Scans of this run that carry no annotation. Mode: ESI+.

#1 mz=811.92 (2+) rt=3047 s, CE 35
Major [>30%]: m/z 680.29 736.87 737.59
Moderate [10-30%]: m/z 666.28 681.04 723.07 788.64 1165.53
Minor [<10%]: m/z 667.04 728.18 793.67 1066.49 1164.56 1166.57

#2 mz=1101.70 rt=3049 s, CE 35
Major [>30%]: m/z 665.27
Moderate [10-30%]: m/z 485.33 607.35 647.31 1043.50 1083.54
Minor [<10%]: m/z 339.15 486.32 504.28 745.36 891.38 892.40 970.44 988.39

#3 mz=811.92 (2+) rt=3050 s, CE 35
Major [>30%]: m/z 737.07
Moderate [10-30%]: m/z 666.70 680.25 680.99 723.13 737.94 788.74 1165.61
Minor [<10%]: m/z 728.61 794.05 802.30 1066.43 1164.57 1166.53

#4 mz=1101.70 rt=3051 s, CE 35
Major [>30%]: m/z 665.34
Moderate [10-30%]: m/z 485.32 607.28 647.31 1043.51 1083.67
Minor [<10%]: m/z 339.24 486.32 504.32 632.34 891.45 892.36 970.59 988.47

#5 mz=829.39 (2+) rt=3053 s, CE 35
Major [>30%]: m/z 583.38 710.02 1058.34
Moderate [10-30%]: m/z 584.37 680.35 797.35 811.69 812.56 1057.37 1059.38 1075.37
Minor [<10%]: m/z 798.03 808.56 978.39

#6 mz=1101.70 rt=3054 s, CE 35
Major [>30%]: m/z 665.25
Moderate [10-30%]: m/z 485.31 607.28 647.38 1043.58 1083.56
Minor [<10%]: m/z 339.25 486.23 504.35 632.31 891.39 892.46 970.51 988.48

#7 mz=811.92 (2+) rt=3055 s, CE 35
Major [>30%]: m/z 680.30 681.05 736.76 737.49
Moderate [10-30%]: m/z 666.30 722.82 723.43 788.36 789.01 793.78 1164.48 1165.54 1166.57
Minor [<10%]: m/z 666.99

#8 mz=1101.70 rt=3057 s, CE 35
Major [>30%]: m/z 665.32
Moderate [10-30%]: m/z 485.32 647.34 1043.49 1083.59
Minor [<10%]: m/z 339.15 486.19 504.24 514.32 607.36 891.42 892.45 970.50 988.38

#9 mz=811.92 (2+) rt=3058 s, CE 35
Major [>30%]: m/z 680.30 737.02
Moderate [10-30%]: m/z 681.05 788.61 1165.54
Minor [<10%]: m/z 666.70 722.88 723.59 738.06 793.81 1066.54 1164.52 1166.57 1222.63

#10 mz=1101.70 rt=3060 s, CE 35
Major [>30%]: m/z 665.27 1083.55
Moderate [10-30%]: m/z 485.29 607.27 647.31 1043.41
Minor [<10%]: m/z 339.23 486.28 504.29 632.37 891.45 892.45 970.53 988.40

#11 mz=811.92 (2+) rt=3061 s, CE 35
Major [>30%]: m/z 680.29 736.83 737.51
Moderate [10-30%]: m/z 666.64 681.07 723.07 788.60 1165.54
Minor [<10%]: m/z 793.69 802.30 1066.55 1164.51 1166.51 1222.60

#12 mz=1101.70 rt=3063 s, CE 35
Major [>30%]: m/z 665.29
Moderate [10-30%]: m/z 485.28 647.35 1043.38 1083.57
Minor [<10%]: m/z 339.22 372.31 486.25 504.30 607.34 891.35 892.48 970.42 988.54

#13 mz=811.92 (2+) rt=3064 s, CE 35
Major [>30%]: m/z 680.33 736.81 737.51
Moderate [10-30%]: m/z 666.59 681.08 722.89 788.39 793.76 1165.55
Minor [<10%]: m/z 789.12 802.22 1164.52 1166.53 1222.62

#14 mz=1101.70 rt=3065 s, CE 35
Major [>30%]: m/z 665.31
Moderate [10-30%]: m/z 485.32 607.33 647.27 1043.46 1083.59
Minor [<10%]: m/z 339.13 486.30 504.29 745.30 891.47 892.36 970.46 988.46

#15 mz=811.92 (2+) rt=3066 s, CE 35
Major [>30%]: m/z 680.29 736.84 737.52 788.63
Moderate [10-30%]: m/z 666.28 681.06 722.89 793.72 1165.56 1166.56
Minor [<10%]: m/z 667.05 723.60 1164.55 1222.61

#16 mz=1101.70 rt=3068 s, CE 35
Major [>30%]: m/z 665.31 1083.56
Moderate [10-30%]: m/z 485.29 607.24 647.33 1043.51
Minor [<10%]: m/z 339.25 391.22 486.22 504.33 891.40 892.42 970.39 988.44

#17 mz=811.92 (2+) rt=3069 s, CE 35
Major [>30%]: m/z 680.29 681.03 736.83 737.52
Moderate [10-30%]: m/z 666.27 667.09 722.85 723.56 788.37 789.08 802.20 1165.54 1166.56
Minor [<10%]: m/z 793.73

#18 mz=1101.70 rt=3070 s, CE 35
Major [>30%]: m/z 665.31
Moderate [10-30%]: m/z 485.35 607.33 647.26 1043.53 1083.66
Minor [<10%]: m/z 339.25 486.31 504.24 514.34 891.39 892.44 970.53 988.55

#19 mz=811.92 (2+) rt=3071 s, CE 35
Major [>30%]: m/z 680.65 737.03
Moderate [10-30%]: m/z 723.19 788.64 1165.55
Minor [<10%]: m/z 666.70 679.88 737.94 793.75 802.28 1066.52 1164.47 1166.55 1222.61

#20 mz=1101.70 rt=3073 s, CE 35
Major [>30%]: m/z 665.29
Moderate [10-30%]: m/z 485.32 647.36 1043.44 1083.59
Minor [<10%]: m/z 339.22 486.32 504.23 607.33 632.31 891.41 892.41 970.50 988.44

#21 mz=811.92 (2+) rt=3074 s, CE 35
Major [>30%]: m/z 680.34 736.82 737.53
Moderate [10-30%]: m/z 666.35 681.10 722.90 788.38 789.07 793.71 1165.55
Minor [<10%]: m/z 1066.53 1164.54 1166.57 1222.57

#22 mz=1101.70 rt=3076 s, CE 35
Major [>30%]: m/z 665.30
Moderate [10-30%]: m/z 485.33 607.24 647.30 1043.47 1083.58
Minor [<10%]: m/z 339.19 486.32 504.41 745.34 891.40 892.45 970.58 988.50

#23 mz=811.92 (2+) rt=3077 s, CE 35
Major [>30%]: m/z 680.26 736.83 737.53
Moderate [10-30%]: m/z 666.28 681.05 722.87 788.56 793.72 802.34 1165.57 1166.59
Minor [<10%]: m/z 667.04 1164.53 1222.58

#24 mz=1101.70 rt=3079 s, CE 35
Major [>30%]: m/z 647.35 665.28
Moderate [10-30%]: m/z 485.34 1043.40 1083.63
Minor [<10%]: m/z 339.28 486.25 504.23 598.32 607.40 891.34 892.39 970.53 988.51

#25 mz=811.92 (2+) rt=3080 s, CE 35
Major [>30%]: m/z 680.29 736.81 737.53
Moderate [10-30%]: m/z 666.25 681.05 722.87 788.64 794.10 1165.54
Minor [<10%]: m/z 802.21 1066.50 1164.47 1166.56 1222.58

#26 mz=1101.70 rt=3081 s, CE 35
Major [>30%]: m/z 665.30
Moderate [10-30%]: m/z 485.32 647.26 1043.54 1083.60
Minor [<10%]: m/z 339.25 486.26 504.30 607.35 632.39 891.39 892.46 970.48 988.45

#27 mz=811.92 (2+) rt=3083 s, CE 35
Major [>30%]: m/z 680.27 736.81 737.56
Moderate [10-30%]: m/z 666.27 681.04 722.84 788.39 789.06 794.02 1164.62 1165.57
Minor [<10%]: m/z 802.20 1166.55 1222.57

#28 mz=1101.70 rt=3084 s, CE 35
Major [>30%]: m/z 665.28
Moderate [10-30%]: m/z 485.32 647.33 1043.42 1083.57
Minor [<10%]: m/z 339.15 391.35 486.30 504.37 607.28 891.40 892.35 970.43 988.51

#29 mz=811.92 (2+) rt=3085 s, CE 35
Major [>30%]: m/z 680.34 737.05
Moderate [10-30%]: m/z 666.35 681.08 723.08 788.63 1165.54
Minor [<10%]: m/z 667.08 738.04 793.75 1066.52 1164.56 1166.54 1222.60

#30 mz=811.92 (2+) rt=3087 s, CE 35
Major [>30%]: m/z 680.28 681.01 736.83 737.51
Moderate [10-30%]: m/z 666.27 723.08 788.64 1164.61 1165.56 1166.54
Minor [<10%]: m/z 667.05 793.91 1066.53 1222.64

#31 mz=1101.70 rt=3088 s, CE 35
Major [>30%]: m/z 647.36 665.40 1083.66
Moderate [10-30%]: m/z 485.32 486.35 1043.40
Minor [<10%]: m/z 339.19 504.22 607.34 632.37 745.42 891.48 892.50 970.37

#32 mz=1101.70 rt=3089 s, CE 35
Major [>30%]: m/z 665.27 1083.55
Moderate [10-30%]: m/z 485.29 607.27 647.30 1043.50
Minor [<10%]: m/z 339.23 391.18 486.31 504.38 891.40 892.35 970.47 988.44

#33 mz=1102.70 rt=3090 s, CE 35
Major [>30%]: m/z 665.30 666.30 1084.57
Moderate [10-30%]: m/z 485.31 486.29 607.28 647.34 648.41 892.39 1044.41 1083.57
Minor [<10%]: m/z 339.23 971.55 1043.37

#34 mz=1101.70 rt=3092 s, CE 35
Major [>30%]: m/z 665.29
Moderate [10-30%]: m/z 485.29 647.39 1043.53 1083.71
Minor [<10%]: m/z 339.27 391.22 486.31 607.27 632.16 745.35 891.40 892.45 970.51

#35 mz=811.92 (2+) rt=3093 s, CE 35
Major [>30%]: m/z 680.33 736.87 737.55
Moderate [10-30%]: m/z 666.69 681.08 722.90 788.59 1165.57
Minor [<10%]: m/z 793.81 802.21 1066.50 1164.54 1166.56 1222.63

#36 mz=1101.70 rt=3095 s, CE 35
Major [>30%]: m/z 665.26
Moderate [10-30%]: m/z 485.29 647.30 1043.39 1083.54
Minor [<10%]: m/z 339.24 486.30 504.29 607.38 745.26 891.41 892.48 970.43 988.44

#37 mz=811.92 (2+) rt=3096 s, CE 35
Major [>30%]: m/z 680.24 680.99 736.77 737.51
Moderate [10-30%]: m/z 666.25 667.02 722.74 723.47 788.75 1165.57 1166.57
Minor [<10%]: m/z 793.82 794.58 1164.64

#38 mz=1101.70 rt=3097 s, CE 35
Major [>30%]: m/z 665.29
Moderate [10-30%]: m/z 485.31 607.31 647.31 1043.37 1083.59
Minor [<10%]: m/z 339.23 486.32 504.30 632.33 891.35 892.46 970.41 988.55

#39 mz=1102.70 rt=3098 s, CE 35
Major [>30%]: m/z 665.28 666.30 1084.60
Moderate [10-30%]: m/z 485.25 486.28 647.33 648.31 892.43 1043.36 1044.39 1083.55
Minor [<10%]: m/z 339.22 607.31 891.42

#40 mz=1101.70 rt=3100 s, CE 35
Major [>30%]: m/z 665.38
Moderate [10-30%]: m/z 485.31 647.28 1043.36 1083.59
Minor [<10%]: m/z 339.21 391.25 486.25 504.27 607.34 745.32 891.41 892.31 970.51

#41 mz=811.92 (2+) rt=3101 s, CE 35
Major [>30%]: m/z 680.27 681.05 736.82 737.52
Moderate [10-30%]: m/z 666.27 722.89 788.39 789.05 793.77 802.34 1164.62 1165.57 1166.55
Minor [<10%]: m/z 667.04

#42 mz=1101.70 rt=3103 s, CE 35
Major [>30%]: m/z 665.27
Moderate [10-30%]: m/z 485.34 607.35 647.37 1043.50 1083.55
Minor [<10%]: m/z 339.19 486.30 504.30 514.34 891.39 892.41 970.57 988.51

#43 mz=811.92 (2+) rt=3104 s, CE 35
Major [>30%]: m/z 680.29 681.06 736.84 737.54
Moderate [10-30%]: m/z 666.37 723.14 788.71 793.78 1165.57 1166.55
Minor [<10%]: m/z 667.14 794.55 1164.55 1222.61

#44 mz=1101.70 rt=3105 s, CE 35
Major [>30%]: m/z 665.28
Moderate [10-30%]: m/z 485.30 607.25 647.29 1043.38 1083.64
Minor [<10%]: m/z 339.18 486.30 504.36 632.29 745.33 891.37 892.45 970.45

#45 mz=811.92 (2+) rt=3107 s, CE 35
Major [>30%]: m/z 680.28 736.82 737.51
Moderate [10-30%]: m/z 666.62 681.04 722.88 788.38 789.06 793.75 1165.58
Minor [<10%]: m/z 802.19 1164.63 1166.54 1222.57

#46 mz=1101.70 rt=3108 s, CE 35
Major [>30%]: m/z 647.29 665.30 1083.59
Moderate [10-30%]: m/z 485.33 1043.52
Minor [<10%]: m/z 339.11 486.33 504.23 607.35 632.27 891.42 892.35 970.46 988.43

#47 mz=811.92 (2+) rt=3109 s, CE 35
Major [>30%]: m/z 680.33 736.86 737.56
Moderate [10-30%]: m/z 666.37 681.09 722.88 788.41 1165.53
Minor [<10%]: m/z 789.08 794.07 1066.51 1164.48 1166.56 1222.59

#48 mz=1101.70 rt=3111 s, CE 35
Major [>30%]: m/z 647.37 665.32 1083.60
Moderate [10-30%]: m/z 485.33 607.30 1043.55
Minor [<10%]: m/z 339.21 486.32 504.36 632.43 891.45 892.40 970.46 988.52

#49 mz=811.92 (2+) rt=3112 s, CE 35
Major [>30%]: m/z 680.32 736.82 737.52
Moderate [10-30%]: m/z 666.32 681.10 723.05 788.59 793.74 1165.55
Minor [<10%]: m/z 802.29 1066.49 1164.54 1166.55 1222.60

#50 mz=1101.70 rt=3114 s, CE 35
Major [>30%]: m/z 665.28
Moderate [10-30%]: m/z 485.30 647.41 1043.40 1083.52
Minor [<10%]: m/z 339.23 486.31 504.30 607.34 632.27 745.36 891.39 892.43 970.49

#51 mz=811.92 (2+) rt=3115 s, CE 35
Major [>30%]: m/z 680.57 736.82 737.52
Moderate [10-30%]: m/z 666.32 679.89 722.89 788.59 793.80 1165.53
Minor [<10%]: m/z 802.21 1066.46 1164.57 1166.58 1222.62

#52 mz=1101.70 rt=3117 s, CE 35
Major [>30%]: m/z 665.29
Moderate [10-30%]: m/z 485.32 607.38 647.28 1043.45 1083.59
Minor [<10%]: m/z 339.22 486.26 504.33 514.35 891.43 892.48 970.46 988.44

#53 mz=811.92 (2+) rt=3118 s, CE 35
Major [>30%]: m/z 680.33 737.02
Moderate [10-30%]: m/z 666.31 681.11 788.61 1165.57
Minor [<10%]: m/z 722.91 737.95 793.75 802.23 1066.51 1164.56 1166.58 1222.58

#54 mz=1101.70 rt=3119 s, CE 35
Major [>30%]: m/z 665.32
Moderate [10-30%]: m/z 485.34 607.34 647.36 1043.47 1083.57
Minor [<10%]: m/z 339.16 486.40 504.33 745.30 891.44 892.50 970.58 988.59

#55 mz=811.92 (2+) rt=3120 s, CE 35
Major [>30%]: m/z 680.30 737.06
Moderate [10-30%]: m/z 681.04 723.11 788.67 1165.59
Minor [<10%]: m/z 666.27 667.03 738.02 793.69 802.53 1066.50 1164.57 1166.57

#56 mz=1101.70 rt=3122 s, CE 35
Major [>30%]: m/z 665.26 1083.67
Moderate [10-30%]: m/z 485.31 647.35 1043.41
Minor [<10%]: m/z 339.24 486.26 504.27 598.40 607.25 891.37 892.41 970.49 988.48

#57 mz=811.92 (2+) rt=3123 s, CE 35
Major [>30%]: m/z 680.33 736.83 737.52
Moderate [10-30%]: m/z 666.29 681.08 722.89 788.63 793.79 1165.56 1166.57
Minor [<10%]: m/z 723.59 1066.52 1164.55 1222.59

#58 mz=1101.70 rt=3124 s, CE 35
Major [>30%]: m/z 665.29
Moderate [10-30%]: m/z 485.31 647.27 1043.44 1083.57
Minor [<10%]: m/z 339.23 486.24 504.31 607.30 745.37 891.40 892.42 970.55 988.51

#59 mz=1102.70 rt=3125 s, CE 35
Major [>30%]: m/z 665.28 666.28 1084.70
Moderate [10-30%]: m/z 485.30 486.29 647.34 648.41 892.48 1044.41 1083.60
Minor [<10%]: m/z 607.22 608.31 893.41 1043.38

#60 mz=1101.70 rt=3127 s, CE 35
Major [>30%]: m/z 647.39 665.28
Moderate [10-30%]: m/z 485.28 607.30 1043.41 1083.58
Minor [<10%]: m/z 339.24 486.32 504.33 632.28 891.39 892.31 970.50 988.41

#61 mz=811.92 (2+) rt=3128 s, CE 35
Major [>30%]: m/z 680.28 736.83 737.52
Moderate [10-30%]: m/z 666.26 681.04 722.84 723.58 788.62 1165.54 1166.56
Minor [<10%]: m/z 667.04 793.71 1164.52 1222.56

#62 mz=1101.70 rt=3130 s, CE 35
Major [>30%]: m/z 665.27
Moderate [10-30%]: m/z 485.31 647.36 1043.46 1083.55
Minor [<10%]: m/z 339.18 486.25 504.33 514.21 607.22 891.34 892.37 970.53 988.52

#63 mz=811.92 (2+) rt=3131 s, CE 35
Major [>30%]: m/z 680.24 680.95 736.75 737.51
Moderate [10-30%]: m/z 666.21 666.95 722.83 788.31 789.00 794.58 1066.56 1164.64 1165.57 1166.53

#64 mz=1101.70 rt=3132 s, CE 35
Major [>30%]: m/z 647.29 665.38
Moderate [10-30%]: m/z 485.38 1043.42 1083.57
Minor [<10%]: m/z 339.13 486.40 504.23 514.30 607.41 891.51 892.49 970.50 988.53

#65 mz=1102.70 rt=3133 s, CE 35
Major [>30%]: m/z 665.31 666.35 1084.58
Moderate [10-30%]: m/z 485.32 486.25 647.27 648.38 892.41 1044.54 1083.64
Minor [<10%]: m/z 339.22 607.24 608.39 1043.39

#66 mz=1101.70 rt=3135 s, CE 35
Major [>30%]: m/z 665.28
Moderate [10-30%]: m/z 485.30 607.28 647.36 1043.50 1083.55
Minor [<10%]: m/z 339.21 486.30 504.37 632.33 891.42 892.50 970.48 988.40

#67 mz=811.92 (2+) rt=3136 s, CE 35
Major [>30%]: m/z 680.34 736.87 737.56
Moderate [10-30%]: m/z 666.37 681.08 723.05 788.62 1165.55
Minor [<10%]: m/z 793.77 802.23 1066.50 1164.53 1166.57 1222.62

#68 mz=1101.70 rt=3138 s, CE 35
Major [>30%]: m/z 665.27
Moderate [10-30%]: m/z 485.31 647.28 1043.43 1083.59
Minor [<10%]: m/z 339.18 486.33 504.28 514.24 607.41 891.35 892.42 970.48 1073.47

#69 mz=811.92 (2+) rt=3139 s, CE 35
Major [>30%]: m/z 680.34 737.01
Moderate [10-30%]: m/z 666.31 681.10 788.38 1165.56
Minor [<10%]: m/z 722.91 737.98 789.06 794.08 1066.48 1164.53 1166.56 1222.57

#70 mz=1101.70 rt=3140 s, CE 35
Major [>30%]: m/z 665.32
Moderate [10-30%]: m/z 485.33 607.31 647.29 1043.49 1083.55
Minor [<10%]: m/z 339.22 486.26 632.35 745.33 891.43 892.45 970.50 988.46

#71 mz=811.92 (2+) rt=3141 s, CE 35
Major [>30%]: m/z 680.30 681.03 736.79 737.51
Moderate [10-30%]: m/z 666.43 722.82 788.61 793.72 1165.55 1166.56
Minor [<10%]: m/z 667.06 723.57 802.19 1222.65

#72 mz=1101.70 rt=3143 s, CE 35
Major [>30%]: m/z 665.28 1083.57
Moderate [10-30%]: m/z 485.29 647.30 1043.39
Minor [<10%]: m/z 339.20 486.33 504.31 607.33 632.32 891.40 892.39 970.59 988.58

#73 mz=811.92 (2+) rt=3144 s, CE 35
Major [>30%]: m/z 680.29 681.04 736.82 737.42
Moderate [10-30%]: m/z 666.25 667.03 722.84 723.53 738.04 788.62 1165.59 1166.56
Minor [<10%]: m/z 793.73 794.59

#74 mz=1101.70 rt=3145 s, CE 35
Major [>30%]: m/z 647.28 665.30
Moderate [10-30%]: m/z 485.28 607.33 1043.39 1083.60
Minor [<10%]: m/z 339.14 486.28 504.21 632.32 745.40 891.57 892.51 970.52

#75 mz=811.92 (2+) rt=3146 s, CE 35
Major [>30%]: m/z 680.25 681.05 736.76 737.49
Moderate [10-30%]: m/z 666.38 722.81 723.57 788.39 789.06 793.68 802.35 1165.53 1166.55
Minor [<10%]: m/z 667.01

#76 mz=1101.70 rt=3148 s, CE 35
Major [>30%]: m/z 665.31 1083.60
Moderate [10-30%]: m/z 485.31 607.26 647.28 1043.52
Minor [<10%]: m/z 339.18 486.30 504.35 514.38 891.38 892.38 970.44 988.52

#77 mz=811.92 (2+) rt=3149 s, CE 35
Major [>30%]: m/z 680.33 737.01
Moderate [10-30%]: m/z 681.08 723.14 788.60 1165.57
Minor [<10%]: m/z 666.32 737.99 794.10 802.18 1066.51 1164.64 1166.57 1222.59

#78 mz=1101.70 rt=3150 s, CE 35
Major [>30%]: m/z 665.29 1083.64
Moderate [10-30%]: m/z 485.32 607.31 647.41 1043.40
Minor [<10%]: m/z 339.15 391.24 486.33 504.25 632.26 745.44 891.49 892.44

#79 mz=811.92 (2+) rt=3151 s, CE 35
Major [>30%]: m/z 680.25 680.99 736.77 737.49
Moderate [10-30%]: m/z 666.27 722.83 723.55 788.38 789.10 794.11 1165.61 1166.53
Minor [<10%]: m/z 666.99 802.22

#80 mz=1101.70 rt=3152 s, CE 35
Major [>30%]: m/z 665.31 1083.60
Moderate [10-30%]: m/z 485.28 607.29 647.27 1043.47
Minor [<10%]: m/z 339.19 486.33 504.33 745.31 891.41 892.38 970.33 988.58

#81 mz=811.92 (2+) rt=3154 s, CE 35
Major [>30%]: m/z 680.28 681.04 736.82 737.54
Moderate [10-30%]: m/z 666.29 722.84 723.57 788.65 1165.56 1166.56
Minor [<10%]: m/z 667.07 793.74 1066.56 1222.57

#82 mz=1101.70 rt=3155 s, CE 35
Major [>30%]: m/z 647.30 665.28 1083.62
Moderate [10-30%]: m/z 485.31 607.38 1043.57
Minor [<10%]: m/z 339.26 486.20 504.46 632.36 745.32 891.39 892.34 970.41

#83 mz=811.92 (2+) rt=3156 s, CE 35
Major [>30%]: m/z 680.29 736.82 737.53
Moderate [10-30%]: m/z 666.46 681.04 722.85 788.38 789.07 793.74 802.21 1165.59
Minor [<10%]: m/z 1066.49 1164.57 1222.57

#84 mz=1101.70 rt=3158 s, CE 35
Major [>30%]: m/z 665.29
Moderate [10-30%]: m/z 485.31 607.32 647.30 1043.44 1083.58
Minor [<10%]: m/z 339.20 486.34 504.19 745.28 891.43 892.46 970.37 988.60

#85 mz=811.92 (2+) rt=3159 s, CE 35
Major [>30%]: m/z 680.30 681.05 736.80 737.52
Moderate [10-30%]: m/z 666.20 667.02 722.82 723.53 788.63 793.72 1165.56 1166.59
Minor [<10%]: m/z 1066.50 1164.49

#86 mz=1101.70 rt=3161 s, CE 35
Major [>30%]: m/z 665.28
Moderate [10-30%]: m/z 485.31 607.37 647.32 1043.46 1083.63
Minor [<10%]: m/z 339.25 486.35 504.33 891.40 892.37 970.42 988.62 1073.64

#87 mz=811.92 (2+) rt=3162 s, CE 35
Major [>30%]: m/z 680.29 736.82 737.53
Moderate [10-30%]: m/z 666.29 681.03 722.85 788.41 789.12 793.73 802.19 1165.56
Minor [<10%]: m/z 723.62 1066.48 1166.57

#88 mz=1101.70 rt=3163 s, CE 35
Major [>30%]: m/z 665.31
Moderate [10-30%]: m/z 485.29 607.27 647.31 1043.41 1083.63
Minor [<10%]: m/z 339.26 486.28 504.33 745.34 891.40 892.44 970.53 988.48

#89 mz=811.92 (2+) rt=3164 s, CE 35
Major [>30%]: m/z 680.64 736.89 737.56
Moderate [10-30%]: m/z 666.35 680.01 723.10 788.46 793.78 1165.53
Minor [<10%]: m/z 789.13 1066.54 1164.53 1166.56 1222.58

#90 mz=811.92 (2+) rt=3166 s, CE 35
Major [>30%]: m/z 680.29 736.89 737.58
Moderate [10-30%]: m/z 666.28 681.05 723.06 788.63 793.76 1165.54
Minor [<10%]: m/z 667.04 1066.55 1164.50 1166.56 1222.62

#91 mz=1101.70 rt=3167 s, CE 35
Major [>30%]: m/z 665.30
Moderate [10-30%]: m/z 485.32 647.30 1043.37 1083.58
Minor [<10%]: m/z 339.22 486.27 504.32 514.31 607.39 891.39 892.47 970.43 988.52

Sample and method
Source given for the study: Jatropha curcas
MS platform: LTQ-FT (Thermo Fisher Scientific)
Sample: tissue: leaf; organism: Jatropha curcas; isolate: KDRI2022_MSR1_SSP003
Dataset: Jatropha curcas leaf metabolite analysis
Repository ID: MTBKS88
